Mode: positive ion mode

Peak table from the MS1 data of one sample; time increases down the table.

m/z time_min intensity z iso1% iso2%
140.991 12.30 2.4e1 - - -
327.235 12.30 4.9e1 - - -
433.228 12.30 2.1e1 - - -
579.268 12.31 3.4e1 - - -
182.958 12.31 2.1e1 - - -
139.986 12.33 5.7e1 - - -
128.951 12.33 2.1e1 - - -
113.012 12.33 2.0e1 - - -
157.079 12.33 1.8e1 - - -
139.984 12.34 4.9e1 - - -
335.255 12.37 3.3e1 - - -
544.311 12.37 1.4e1 - - -
115.963 12.38 2.8e1 - - -
128.946 12.39 2.6e1 - - -
101.067 12.41 1.7e1 - - -
223.983 12.41 1.5e1 - - -
186.964 12.42 3.3e1 - - -
157.080 12.42 2.1e1 - - -
141.955 12.43 3.7e1 - - -
480.293 12.43 2.9e1 - - -
142.979 12.43 1.6e1 - - -
113.963 12.45 3.5e1 - - -
112.513 12.46 2.4e1 - - -
605.406 12.46 2.2e1 - - -
182.963 12.46 3.3e1 - - -
600.473 12.46 1.5e1 - - -
143.954 12.47 3.7e1 - - -
556.431 12.47 1.9e1 - - -
130.960 12.48 1.7e1 - - -
139.988 12.49 4.9e1 - - -
165.982 12.51 2.6e1 - - -
561.384 12.51 2.3e1 - - -
186.958 12.52 3.0e1 - - -
327.243 12.52 2.0e1 - - -
241.881 12.52 1.9e1 - - -
243.877 12.52 1.7e1 - - -
139.984 12.53 4.5e1 - - -
301.137 12.54 3.2e1 - - -
140.949 12.54 1.5e1 - - -
182.965 12.55 3.3e1 - - -
128.950 12.56 2.4e1 - - -
139.987 12.57 5.6e1 - - -
182.959 12.58 3.3e1 - - -
149.024 12.58 2.2e1 - - -
556.435 12.58 2.0e1 - - -
517.358 12.59 4.9e1 - - -
474.327 12.59 1.9e1 - - -
143.955 12.60 4.6e1 - - -
113.961 12.60 3.7e1 - - -
561.375 12.60 2.5e1 - - -
512.402 12.61 3.3e1 - - -
113.012 12.61 2.6e1 - - -
140.989 12.62 2.5e1 - - -
561.383 12.62 1.7e1 - - -
100.008 12.62 1.5e1 - - -
140.951 12.63 1.6e1 - - -
523.338 12.65 4.9e1 - - -
149.018 12.66 2.4e1 - - -
128.951 12.66 2.1e1 - - -
158.958 12.67 4.7e1 - - -
468.381 12.67 3.1e1 - - -
141.981 12.67 2.8e1 - - -
110.012 12.68 2.3e1 - - -
512.395 12.68 2.9e1 - - -
407.331 12.68 2.0e1 - - -
301.132 12.69 3.1e1 - - -
128.946 12.71 2.2e1 - - -
137.964 12.71 1.4e1 - - -
139.983 12.72 5.8e1 - - -
115.960 12.72 2.4e1 - - -
468.375 12.73 4.1e1 - - -
385.281 12.74 4.1e1 - - -
141.984 12.74 3.2e1 - - -
407.322 12.74 2.4e1 - - -
157.080 12.74 2.0e1 - - -
101.066 12.76 1.5e1 - - -
474.337 12.77 3.2e1 - - -
338.268 12.78 3.9e1 - - -
451.355 12.78 1.8e1 - - -
491.268 12.79 1.9e1 - - -
565.194 12.80 1.8e1 - - -
100.008 12.81 1.7e1 - - -
157.076 12.81 1.6e1 - - -
184.981 12.83 5.2e1 - - -
112.512 12.83 2.3e1 - - -
111.514 12.84 3.4e1 - - -
517.352 12.84 1.8e1 - - -
115.962 12.85 3.5e1 - - -
512.406 12.86 1.9e1 - - -
100.010 12.86 1.7e1 - - -
241.884 12.87 2.3e1 - - -
117.958 12.87 1.6e1 - - -
407.329 12.88 2.1e1 - - -
182.962 12.89 3.2e1 - - -
110.014 12.89 3.1e1 - - -
532.263 12.90 1.7e1 - - -
385.283 12.90 8.0e1 - - -
335.253 12.90 1.9e1 - - -
143.956 12.91 4.6e1 - - -
363.297 12.91 2.9e1 - - -
424.358 12.91 1.7e1 - - -
101.069 12.93 1.6e1 - - -
139.985 12.94 6.6e1 - - -
223.987 12.94 2.9e1 - - -
408.344 12.94 1.5e1 - - -
509.273 12.95 3.9e1 - - -
341.262 12.95 3.6e1 - - -
158.960 12.95 3.2e1 - - -
140.995 12.96 3.6e1 - - -
128.948 12.97 1.7e1 - - -
510.333 12.99 1.9e1 - - -
531.251 13.01 4.9e1 - - -
145.950 13.01 2.6e1 - - -
113.961 13.01 2.5e1 - - -
223.981 13.01 2.1e1 - - -
241.880 13.01 2.0e1 - - -
186.968 13.02 2.8e1 - - -
154.958 13.02 1.7e1 - - -
243.877 13.03 2.7e1 - - -
112.515 13.03 2.7e1 - - -
711.449 13.03 1.5e1 - - -
184.978 13.05 5.2e1 - - -
341.259 13.06 5.5e1 - - -
140.955 13.06 2.0e1 - - -
137.960 13.07 1.6e1 - - -
138.968 13.07 1.6e1 - - -
531.396 13.09 3.0e1 - - -
182.960 13.11 4.2e1 - - -
465.211 13.11 1.5e1 - - -
158.958 13.12 3.2e1 - - -
165.986 13.12 1.9e1 - - -
113.958 13.12 2.8e1 - - -
245.870 13.12 1.4e1 - - -
457.226 13.14 4.7e1 - - -
141.978 13.14 3.2e1 - - -
531.382 13.15 4.1e1 - - -
158.956 13.15 3.4e1 - - -
113.012 13.15 2.7e1 - - -
101.068 13.16 2.3e1 - - -
157.080 13.17 2.2e1 - - -
112.513 13.18 2.8e1 - - -
417.231 13.20 5.6e1 - - -
165.981 13.20 2.3e1 - - -
142.989 13.21 1.5e1 - - -
526.414 13.22 2.3e1 - - -
223.981 13.22 1.9e1 - - -
113.963 13.23 2.7e1 - - -
112.515 13.23 2.7e1 - - -
463.285 13.23 1.5e1 - - -
100.007 13.23 1.5e1 - - -
141.978 13.24 3.2e1 - - -
243.882 13.24 2.6e1 - - -
145.955 13.24 2.0e1 - - -
138.971 13.24 1.9e1 - - -
491.156 13.26 3.4e1 - - -
487.349 13.26 3.4e1 - - -
142.982 13.27 1.8e1 - - -
457.221 13.28 5.6e1 - - -
182.957 13.28 3.5e1 - - -
112.512 13.28 2.6e1 - - -
458.216 13.28 2.1e1 - - -
526.422 13.28 1.8e1 - - -
263.228 13.29 2.1e1 - - -
110.014 13.30 2.6e1 - - -
531.249 13.30 1.6e1 - - -
270.090 13.31 2.0e1 - - -
157.082 13.31 1.8e1 - - -
111.517 13.32 4.6e1 - - -
184.980 13.33 5.5e1 - - -
100.011 13.33 1.5e1 - - -
448.235 13.34 2.2e1 - - -
338.266 13.34 3.0e1 - - -
641.091 13.35 1.5e1 - - -
540.175 13.36 2.3e1 - - -
113.960 13.36 2.0e1 - - -
484.253 13.37 1.5e1 - - -
143.955 13.38 6.2e1 - - -
290.601 13.38 2.1e1 - - -
536.174 13.38 1.6e1 - - -
541.168 13.39 3.6e1 - - -
578.174 13.39 3.2e1 - - -
448.247 13.39 2.6e1 - - -
302.968 13.40 3.4e1 - - -
270.089 13.40 3.1e1 - - -
338.271 13.40 2.8e1 - - -
537.166 13.40 2.6e1 - - -
263.228 13.40 1.5e1 - - -
336.316 13.41 3.8e1 - - -
491.268 13.41 2.3e1 - - -
157.079 13.41 1.9e1 - - -
965.503 13.42 2.2e1 1 55 -
526.433 13.42 1.8e1 - - -
537.177 13.43 2.8e1 - - -
110.017 13.43 2.1e1 - - -
491.157 13.44 1.6e1 - - -
483.258 13.45 5.4e1 - - -
509.271 13.45 2.6e1 - - -
473.256 13.46 2.9e1 - - -
527.227 13.47 2.3e1 1 30 -
444.317 13.47 1.6e1 - - -
487.349 13.48 3.2e1 - - -
537.168 13.48 3.2e1 - - -
145.951 13.48 2.4e1 - - -
100.012 13.48 1.9e1 - - -
578.181 13.50 2.5e1 - - -
540.182 13.50 3.0e1 - - -
337.266 13.51 6.5e1 - - -
270.087 13.51 4.5e1 - - -
142.983 13.51 2.2e1 - - -
304.968 13.51 2.1e1 - - -
182.961 13.53 4.4e1 - - -
641.088 13.53 1.5e1 - - -
141.981 13.54 3.7e1 - - -
101.068 13.54 2.2e1 - - -
539.179 13.55 7.5e1 - - -
506.245 13.55 5.5e1 - - -
466.248 13.56 3.9e1 - - -
113.960 13.56 2.2e1 - - -
448.240 13.56 3.2e1 - - -
143.955 13.57 5.2e1 - - -
541.174 13.57 3.9e1 - - -
487.345 13.57 2.6e1 - - -
965.514 13.58 2.4e1 - - -
241.878 13.58 2.0e1 - - -
580.178 13.61 1.7e1 - - -
987.468 13.61 1.4e1 - - -
337.263 13.61 5.0e1 - - -
417.234 13.62 3.5e1 - - -
144.980 13.62 1.8e1 - - -
113.010 13.63 3.5e1 - - -
443.316 13.64 4.3e1 - - -
243.881 13.64 3.2e1 - - -
537.175 13.64 3.1e1 - - -
290.604 13.65 2.8e1 - - -
139.984 13.66 7.2e1 - - -
182.961 13.66 4.5e1 - - -
302.969 13.66 3.9e1 - - -
186.974 13.66 3.7e1 - - -
457.220 13.66 2.6e1 - - -
270.091 13.67 4.2e1 - - -
448.239 13.67 2.6e1 - - -
100.008 13.67 2.1e1 - - -
484.259 13.67 1.7e1 - - -
337.265 13.68 4.2e1 - - -
466.263 13.69 3.8e1 - - -
541.178 13.69 3.6e1 - - -
483.263 13.70 5.8e1 - - -
540.159 13.70 2.6e1 - - -
377.314 13.70 2.4e1 - - -
142.989 13.70 1.5e1 - - -
376.304 13.71 4.7e1 - - -
243.876 13.71 3.5e1 - - -
448.246 13.72 2.6e1 - - -
184.980 13.73 5.2e1 - - -
417.229 13.73 4.4e1 - - -
165.982 13.74 1.8e1 - - -
186.978 13.75 2.9e1 - - -
457.225 13.76 2.6e1 - - -
540.189 13.76 2.1e1 - - -
111.516 13.78 4.8e1 - - -
483.251 13.78 3.3e1 - - -
223.982 13.78 3.0e1 - - -
376.307 13.78 4.7e1 - - -
113.963 13.78 1.8e1 - - -
539.180 13.79 3.9e1 - - -
399.296 13.80 3.1e1 - - -
545.373 13.80 2.0e1 - - -
541.175 13.80 1.6e1 - - -
473.330 13.81 2.7e1 - - -
263.231 13.81 2.4e1 - - -
110.018 13.83 2.0e1 - - -
100.010 13.83 1.8e1 - - -
157.077 13.83 2.4e1 - - -
100.006 13.83 1.5e1 - - -
115.962 13.84 3.3e1 - - -
417.235 13.84 3.1e1 - - -
280.258 13.84 2.6e1 - - -
158.958 13.84 2.3e1 - - -
138.975 13.84 1.5e1 - - -
141.966 13.87 5.2e1 - - -
385.284 13.87 2.9e1 - - -
747.401 13.87 2.2e1 - - -
223.978 13.87 2.1e1 - - -
241.879 13.87 1.9e1 - - -
341.256 13.88 2.7e1 - - -
140.989 13.89 4.1e1 - - -
142.990 13.89 1.8e1 - - -
245.877 13.90 2.0e1 - - -
182.958 13.91 3.5e1 - - -
100.505 13.92 7.9e1 - - -
143.955 13.92 5.8e1 - - -
110.015 13.93 2.1e1 - - -
113.960 13.93 1.9e1 - - -
165.978 13.93 1.8e1 - - -
385.281 13.94 2.5e1 - - -
142.985 13.94 2.5e1 - - -
111.516 13.96 5.7e1 - - -
157.077 13.97 2.3e1 - - -
100.008 13.97 2.2e1 - - -
341.258 13.98 1.7e1 - - -
538.520 13.98 1.6e1 - - -
140.991 13.99 3.8e1 - - -
182.961 13.99 3.6e1 - - -
144.978 13.99 1.8e1 - - -
101.007 13.99 1.6e1 - - -
245.872 13.99 1.5e1 - - -
143.953 14.01 6.2e1 - - -
112.514 14.01 3.4e1 - - -
113.012 14.01 3.4e1 - - -
186.974 14.02 3.7e1 - - -
184.980 14.03 7.2e1 - - -
417.232 14.03 2.1e1 - - -
186.970 14.04 3.6e1 - - -
449.345 14.04 1.5e1 - - -
143.957 14.05 6.0e1 - - -
536.500 14.06 1.5e1 - - -
165.983 14.07 2.2e1 - - -
140.990 14.08 3.8e1 - - -
182.957 14.09 3.8e1 - - -
113.957 14.09 1.5e1 - - -
142.983 14.10 2.6e1 - - -
443.323 14.10 2.2e1 - - -
355.265 14.10 1.8e1 - - -
145.954 14.11 3.0e1 - - -
182.960 14.12 3.6e1 - - -
443.315 14.13 2.9e1 - - -
352.312 14.14 7.5e1 1 26 -
337.142 14.14 5.9e1 - - -
449.357 14.14 2.3e1 - - -
374.292 14.15 8.1e1 - - -
243.876 14.15 4.2e1 - - -
452.397 14.15 1.6e1 - - -
284.899 14.15 1.6e1 - - -
311.250 14.16 7.3e1 - - -
332.137 14.16 2.6e1 - - -
399.300 14.16 2.3e1 - - -
101.067 14.17 2.3e1 - - -
145.947 14.17 1.7e1 - - -
139.982 14.18 6.0e1 - - -
113.962 14.18 2.1e1 - - -
576.527 14.18 2.0e1 - - -
490.419 14.18 1.6e1 - - -
143.953 14.19 4.7e1 - - -
566.549 14.19 1.7e1 - - -
483.256 14.21 3.1e1 - - -
478.415 14.21 1.8e1 - - -
141.981 14.22 2.9e1 - - -
100.008 14.22 2.3e1 - - -
578.163 14.22 1.6e1 - - -
663.446 14.22 1.5e1 - - -
182.958 14.23 3.5e1 - - -
711.446 14.23 3.0e1 - - -
101.068 14.23 2.8e1 - - -
734.426 14.23 2.4e1 - - -
639.093 14.23 2.1e1 - - -
142.988 14.23 1.9e1 - - -
507.222 14.23 1.7e1 - - -
100.006 14.23 1.6e1 - - -
270.089 14.24 5.5e1 2 41 -
157.077 14.24 2.2e1 - - -
468.449 14.24 1.5e1 - - -
337.258 14.25 1.7e1 - - -
312.253 14.26 2.3e1 - - -
492.440 14.26 2.0e1 - - -
566.552 14.26 1.8e1 - - -
466.253 14.27 7.8e1 - - -
562.525 14.27 1.6e1 - - -
549.408 14.27 1.4e1 - - -
270.084 14.27 5.6e1 - - -
531.384 14.27 4.6e1 - - -
223.980 14.27 2.9e1 - - -
140.992 14.29 4.6e1 - - -
182.959 14.29 4.5e1 - - -
243.874 14.29 3.9e1 - - -
550.515 14.29 1.9e1 - - -
337.267 14.29 1.6e1 - - -
527.224 14.30 2.8e1 - - -
487.344 14.31 3.3e1 - - -
510.482 14.32 1.8e1 - - -
466.248 14.32 7.9e1 - - -
101.506 14.32 1.6e1 - - -
468.444 14.32 1.5e1 - - -
506.245 14.33 6.4e1 - - -
492.440 14.33 1.7e1 - - -
142.985 14.33 1.6e1 - - -
182.955 14.34 4.3e1 - - -
795.530 14.34 1.4e1 - - -
448.242 14.35 7.5e1 - - -
141.976 14.35 4.4e1 - - -
542.180 14.36 2.0e1 - - -
290.601 14.36 2.0e1 - - -
113.013 14.37 3.5e1 - - -
443.323 14.37 3.2e1 - - -
568.565 14.37 2.4e1 - - -
466.424 14.37 2.3e1 - - -
144.979 14.37 1.8e1 - - -
987.491 14.37 1.8e1 - - -
576.528 14.38 1.8e1 - - -
540.179 14.38 2.7e1 - - -
312.252 14.38 2.3e1 - - -
